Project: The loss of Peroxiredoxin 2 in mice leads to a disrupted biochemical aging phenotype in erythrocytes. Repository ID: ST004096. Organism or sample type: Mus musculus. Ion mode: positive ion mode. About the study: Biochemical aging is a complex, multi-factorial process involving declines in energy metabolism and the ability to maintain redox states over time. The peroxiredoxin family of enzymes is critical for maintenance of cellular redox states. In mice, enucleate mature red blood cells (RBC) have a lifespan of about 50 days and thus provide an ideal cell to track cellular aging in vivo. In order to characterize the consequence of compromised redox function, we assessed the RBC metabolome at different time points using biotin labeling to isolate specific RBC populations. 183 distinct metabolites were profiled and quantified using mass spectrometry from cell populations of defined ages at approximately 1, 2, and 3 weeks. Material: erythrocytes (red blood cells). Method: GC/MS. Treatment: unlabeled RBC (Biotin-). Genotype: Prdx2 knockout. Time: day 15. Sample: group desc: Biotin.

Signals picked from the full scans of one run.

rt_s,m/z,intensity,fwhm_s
532,257.3,1.1e5,1
532,133.1,6.7e4,4
532,77.1,1.3e5,7
533,299.1,6.2e4,5
534,217.9,8.6e4,2
534,191.3,8.1e4,3
534,95.9,6.7e4,4
534,218.2,8.8e4,1
534,192.4,6.2e4,3
534,74.1,9.2e4,3
534,281.0,9.8e4,4
534,96.2,6.6e4,3
534,355.0,6.5e4,2
535,221.2,8.4e4,1
535,355.4,7.3e4,2
536,145.1,6.2e4,2
536,72.2,1.0e5,1
538,96.2,6.6e4,1
538,189.3,6.1e4,3
538,403.3,6.7e4,1
539,96.2,7.8e4,2
540,191.1,8.1e4,5
541,74.1,6.4e4,2
541,206.1,9.1e4,5
542,192.2,6.9e4,2
542,72.4,8.6e4,2
543,73.3,1.5e5,2
543,205.9,6.3e4,2
544,206.5,1.0e5,2
544,209.1,8.6e4,4
544,281.0,7.3e4,6
544,72.2,9.5e4,5
544,129.0,6.1e4,1
545,451.2,2.8e5,1
545,452.1,1.5e5,1
545,299.2,1.4e5,1
545,453.1,9.5e4,1
545,149.1,8.7e4,2
546,191.1,1.0e5,2
548,96.2,7.9e4,3
548,299.2,7.2e4,1
548,206.5,8.1e4,1
549,115.3,6.6e4,1
550,116.1,1.5e5,1
550,231.1,9.5e4,1
550,218.1,6.1e4,1
550,74.1,1.0e5,2
550,66.1,6.4e4,1
550,281.2,7.5e4,9
551,206.1,8.1e4,2
551,72.4,8.1e4,1
551,148.2,1.0e5,4
552,209.1,7.7e4,4
553,72.5,9.8e4,2
556,206.6,2.0e5,2
557,190.7,6.4e4,1
557,67.0,9.2e4,1
557,103.1,9.0e4,2
558,133.2,2.9e5,1
558,77.0,2.4e5,2
558,65.1,1.8e5,1
558,119.1,1.6e5,1
558,79.1,1.5e5,1
558,71.2,1.4e5,1
558,132.7,1.3e5,2
558,117.2,1.2e5,1
558,106.0,1.1e5,2
558,76.2,9.2e4,3
558,56.0,7.1e4,4
558,120.2,6.2e4,1
558,78.1,2.6e5,1
558,57.1,2.5e5,1
558,104.1,2.0e5,1
558,55.1,1.9e5,2
558,69.1,1.3e5,3
558,89.2,9.7e4,2
558,85.2,9.3e4,1
558,56.2,9.3e4,2
558,134.1,8.8e4,1
558,148.1,8.4e4,2
558,115.1,7.6e4,1
558,205.8,7.4e4,2
559,209.2,6.3e4,3
559,66.1,1.1e5,1
561,177.1,7.6e4,2
561,165.1,2.6e5,1
561,275.8,1.7e5,1
561,146.2,9.9e4,1
561,290.8,6.7e4,1
561,131.0,1.9e5,1
561,145.2,1.8e5,1
561,133.1,1.8e5,2
561,205.2,1.7e5,1
561,129.1,1.6e5,1
561,91.1,1.5e5,1
561,290.2,1.4e5,1
561,128.0,1.3e5,1
561,115.0,1.2e5,2
561,189.2,1.2e5,1
561,55.1,1.2e5,2
561,161.1,1.2e5,1
561,219.2,1.2e5,1
561,203.2,1.1e5,1
561,71.3,1.1e5,1
561,220.4,1.0e5,1
561,144.4,9.5e4,1
561,149.2,7.2e4,2
561,179.1,7.1e4,1
561,117.0,7.0e4,2
561,233.4,7.0e4,1
561,121.0,6.1e4,1
561,71.9,1.6e5,1
561,105.1,1.3e5,1
561,281.1,9.2e4,4
561,163.2,8.5e4,2
561,143.2,8.4e4,1
561,274.8,7.5e4,1
561,142.3,6.4e4,1
562,191.1,8.9e4,3
564,66.1,7.4e4,1
564,209.1,6.3e4,3
565,76.8,9.6e4,3
565,72.2,1.7e5,1
565,99.8,1.2e5,2
565,148.1,8.9e4,6
565,75.1,2.8e5,2
565,230.2,2.8e5,1
565,133.2,1.9e5,1
565,100.2,1.8e5,1
565,218.2,1.5e5,1
565,114.2,1.5e5,1
565,130.1,1.3e5,1
565,115.1,1.2e5,1
565,258.2,1.1e5,1
565,154.2,9.6e4,1
565,82.2,9.6e4,1
565,144.2,9.4e4,1
565,228.7,9.1e4,1
565,129.2,8.6e4,1
565,231.1,8.3e4,1
565,140.3,7.5e4,1
565,58.2,6.9e4,1
565,103.0,6.2e4,1
565,127.4,6.1e4,2
565,101.2,1.1e5,1
565,59.1,1.1e5,2
565,145.9,7.9e4,2
565,132.1,7.6e4,2
565,56.1,7.1e4,1
565,83.1,6.5e4,2
567,206.7,2.4e5,1
567,146.5,1.4e5,2
568,217.1,1.8e5,1
568,128.0,1.4e5,1
568,261.3,1.2e5,1
568,55.1,9.7e4,1
568,218.2,8.3e4,1
568,131.1,7.5e4,2
568,129.3,7.4e4,1
568,72.5,2.4e5,2
568,244.2,8.0e4,1
569,221.2,6.2e4,2
570,299.2,6.4e4,2
572,206.7,1.9e5,2
572,96.2,8.6e4,4
573,96.0,8.4e4,1
573,202.2,1.0e5,2
574,216.3,2.6e5,2
574,174.1,6.6e4,2
574,139.1,3.0e5,1
574,188.1,2.7e5,1
574,211.2,2.2e5,2
574,154.8,2.1e5,2
574,131.1,2.0e5,1
574,205.2,1.7e5,1
574,59.1,1.7e5,1
574,145.3,1.6e5,1
574,345.3,1.4e5,1
574,218.1,1.4e5,2
574,100.1,1.3e5,1
574,316.3,1.3e5,2
574,344.2,1.2e5,2
574,209.1,1.2e5,3
574,132.1,1.1e5,1
574,191.2,1.0e5,3
574,112.0,8.5e4,1
574,189.2,7.9e4,2
574,260.2,7.8e4,1
574,69.1,7.7e4,4
574,215.2,7.5e4,1
574,190.4,7.0e4,1
574,329.3,6.7e4,2
574,172.0,6.6e4,2
574,115.1,6.2e4,1
574,218.7,6.1e4,2
574,155.3,2.3e5,2
574,149.2,2.2e5,1
574,217.2,1.6e5,1
574,129.0,1.4e5,2
574,113.1,1.3e5,2
